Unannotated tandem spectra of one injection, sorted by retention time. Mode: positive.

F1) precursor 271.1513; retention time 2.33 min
99.076 Th / 0.060
132.956 Th / 0.037
176.969 Th / 0.086
177.004 Th / 0.045
186.961 Th / 0.039
210.923 Th / 0.045
219.080 Th / 0.039
223.014 Th / 0.045
247.077 Th / 0.052
271.152 Th / 1.000

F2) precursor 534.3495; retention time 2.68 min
87.048 Th / 0.099
103.069 Th / 0.223
133.080 Th / 0.130
204.899 Th / 0.081
265.170 Th / 0.099
421.383 Th / 0.090
440.478 Th / 0.090
441.079 Th / 0.081
517.325 Th / 0.211
534.354 Th / 1.000

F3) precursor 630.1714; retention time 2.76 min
129.053 Th / 0.114
147.064 Th / 0.124
153.017 Th / 0.209
177.052 Th / 0.155
303.085 Th / 1.000
304.088 Th / 0.191
449.149 Th / 0.210
465.141 Th / 0.218
476.118 Th / 0.479
630.176 Th / 0.389

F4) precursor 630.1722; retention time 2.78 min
85.023 Th / 0.188
153.016 Th / 0.224
303.086 Th / 1.000
304.094 Th / 0.109
331.096 Th / 0.157
377.053 Th / 0.100
449.147 Th / 0.254
465.144 Th / 0.223
476.116 Th / 0.484
630.175 Th / 0.387

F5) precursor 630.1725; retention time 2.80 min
85.023 Th / 0.146
129.056 Th / 0.314
153.018 Th / 0.211
177.053 Th / 0.385
303.088 Th / 1.000
304.091 Th / 0.305
331.125 Th / 0.146
449.142 Th / 0.380
465.128 Th / 0.239
476.122 Th / 0.235

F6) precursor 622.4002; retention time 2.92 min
175.045 Th / 0.113
178.113 Th / 0.130
203.972 Th / 0.130
219.104 Th / 0.125
238.046 Th / 0.134
306.263 Th / 0.155
317.069 Th / 0.184
380.909 Th / 0.121
605.373 Th / 0.322
622.406 Th / 1.000

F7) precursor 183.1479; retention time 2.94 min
85.060 Th / 0.125
88.927 Th / 0.068
92.944 Th / 0.068
116.993 Th / 0.068
141.954 Th / 0.182
156.135 Th / 0.979
159.964 Th / 0.217
161.012 Th / 0.060
179.024 Th / 0.057
183.146 Th / 1.000

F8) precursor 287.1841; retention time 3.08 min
130.997 Th / 0.118
149.010 Th / 0.108
149.126 Th / 0.172
158.925 Th / 0.123
161.057 Th / 0.172
169.024 Th / 0.108
179.080 Th / 0.182
213.924 Th / 0.108
262.982 Th / 0.108
287.183 Th / 1.000

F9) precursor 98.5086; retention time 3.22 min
77.987 Th / 0.087
87.000 Th / 1.000
87.101 Th / 0.122
90.943 Th / 0.052
96.006 Th / 0.546
97.006 Th / 0.127

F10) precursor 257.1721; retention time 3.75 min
159.113 Th / 0.130
177.011 Th / 0.106
195.233 Th / 0.101
210.108 Th / 0.106
218.981 Th / 0.144
221.192 Th / 0.125
222.944 Th / 0.154
232.963 Th / 0.091
239.146 Th / 0.111
257.175 Th / 1.000

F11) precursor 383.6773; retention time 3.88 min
177.016 Th / 0.116
196.098 Th / 0.130
224.097 Th / 0.170
238.846 Th / 0.138
248.974 Th / 0.134
271.010 Th / 0.174
360.662 Th / 0.143
368.678 Th / 0.219
375.175 Th / 0.214
383.678 Th / 1.000

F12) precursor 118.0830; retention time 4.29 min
106.499 Th / 0.127
118.083 Th / 1.000

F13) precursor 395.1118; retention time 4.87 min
174.071 Th / 0.066
175.033 Th / 0.077
235.039 Th / 0.072
250.937 Th / 0.061
315.951 Th / 0.083
335.915 Th / 0.066
365.064 Th / 0.260
368.010 Th / 0.069
372.883 Th / 0.077
395.115 Th / 1.000

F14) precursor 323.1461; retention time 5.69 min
178.995 Th / 0.024
266.051 Th / 0.036
278.124 Th / 0.084
285.279 Th / 0.048
321.147 Th / 0.028
323.150 Th / 1.000

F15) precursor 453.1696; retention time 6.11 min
170.998 Th / 0.126
180.978 Th / 0.100
233.959 Th / 0.100
244.984 Th / 0.088
254.902 Th / 0.115
346.035 Th / 0.080
347.015 Th / 0.100
385.815 Th / 0.084
425.918 Th / 0.100
453.171 Th / 1.000

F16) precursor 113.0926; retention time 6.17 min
84.009 Th / 0.137
93.017 Th / 0.161
95.084 Th / 0.074
96.085 Th / 0.096
99.020 Th / 0.071
101.027 Th / 0.096
113.093 Th / 1.000

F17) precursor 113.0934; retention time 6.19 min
75.007 Th / 0.080
82.973 Th / 0.065
93.015 Th / 0.179
95.080 Th / 0.148
96.913 Th / 0.034
99.017 Th / 0.070
105.038 Th / 0.078
108.955 Th / 0.070
113.092 Th / 1.000

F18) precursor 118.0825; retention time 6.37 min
118.083 Th / 1.000
118.228 Th / 0.053
118.256 Th / 0.123

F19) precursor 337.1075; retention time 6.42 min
249.024 Th / 0.088
262.998 Th / 0.326
291.005 Th / 0.100
309.134 Th / 0.063
319.223 Th / 0.084
337.109 Th / 1.000

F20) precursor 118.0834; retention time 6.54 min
76.924 Th / 0.175
100.984 Th / 0.051
104.021 Th / 0.116
118.082 Th / 1.000

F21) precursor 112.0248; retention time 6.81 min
82.976 Th / 0.091
84.010 Th / 0.125
88.947 Th / 0.112
90.011 Th / 0.129
93.016 Th / 0.481
93.065 Th / 0.050
93.088 Th / 0.100
97.008 Th / 0.291
99.018 Th / 0.365
112.025 Th / 1.000

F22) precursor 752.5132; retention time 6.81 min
133.081 Th / 0.325
171.065 Th / 0.181
177.109 Th / 0.135
208.925 Th / 0.127
277.206 Th / 0.156
297.188 Th / 0.139
735.484 Th / 0.190
736.493 Th / 0.114
736.546 Th / 0.114
752.518 Th / 1.000

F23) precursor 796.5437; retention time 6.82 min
87.039 Th / 0.155
133.079 Th / 0.079
165.091 Th / 0.065
233.191 Th / 0.065
287.149 Th / 0.065
427.324 Th / 0.079
688.785 Th / 0.079
719.130 Th / 0.069
779.509 Th / 0.326
796.547 Th / 1.000

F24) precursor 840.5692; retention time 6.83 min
89.054 Th / 0.178
121.067 Th / 0.112
133.083 Th / 0.477
175.095 Th / 0.108
177.110 Th / 0.199
210.120 Th / 0.145
234.196 Th / 0.141
304.855 Th / 0.125
306.949 Th / 0.100
840.568 Th / 1.000

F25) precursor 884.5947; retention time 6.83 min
89.054 Th / 0.109
133.081 Th / 0.129
147.068 Th / 0.074
149.101 Th / 0.067
237.129 Th / 0.064
259.207 Th / 0.069
341.031 Th / 0.077
555.298 Th / 0.074
867.573 Th / 0.114
884.598 Th / 1.000

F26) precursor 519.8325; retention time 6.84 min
89.054 Th / 0.707
133.085 Th / 1.000
177.109 Th / 0.896
210.114 Th / 0.454
221.136 Th / 0.667
243.150 Th / 0.598
348.728 Th / 0.305
349.180 Th / 0.396
507.497 Th / 0.356
511.314 Th / 0.506

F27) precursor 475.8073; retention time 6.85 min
89.055 Th / 0.964
133.084 Th / 0.634
146.091 Th / 0.455
177.112 Th / 0.393
188.106 Th / 0.571
221.137 Th / 1.000
315.216 Th / 0.366
326.205 Th / 0.929
400.731 Th / 0.491
467.288 Th / 0.428

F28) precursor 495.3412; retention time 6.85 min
133.082 Th / 0.251
166.089 Th / 0.117
177.110 Th / 0.134
188.106 Th / 0.120
210.099 Th / 0.103
221.137 Th / 0.110
316.844 Th / 0.101
327.211 Th / 0.117
370.236 Th / 0.127
493.315 Th / 1.000

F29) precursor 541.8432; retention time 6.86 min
89.056 Th / 0.529
133.083 Th / 1.000
177.112 Th / 0.887
188.100 Th / 0.405
221.140 Th / 0.341
232.128 Th / 0.509
265.164 Th / 0.361
525.285 Th / 0.344
533.331 Th / 0.428
541.845 Th / 0.364

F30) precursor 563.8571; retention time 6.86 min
89.056 Th / 1.000
133.082 Th / 0.846
177.111 Th / 0.790
188.101 Th / 0.296
221.136 Th / 0.459
254.139 Th / 0.476
348.224 Th / 0.292
555.850 Th / 0.395
561.377 Th / 0.373
563.852 Th / 0.468

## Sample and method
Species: Citrus sinensis
MS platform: maXis 4G
This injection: material: leaf; extract: ethanol (100%)
Data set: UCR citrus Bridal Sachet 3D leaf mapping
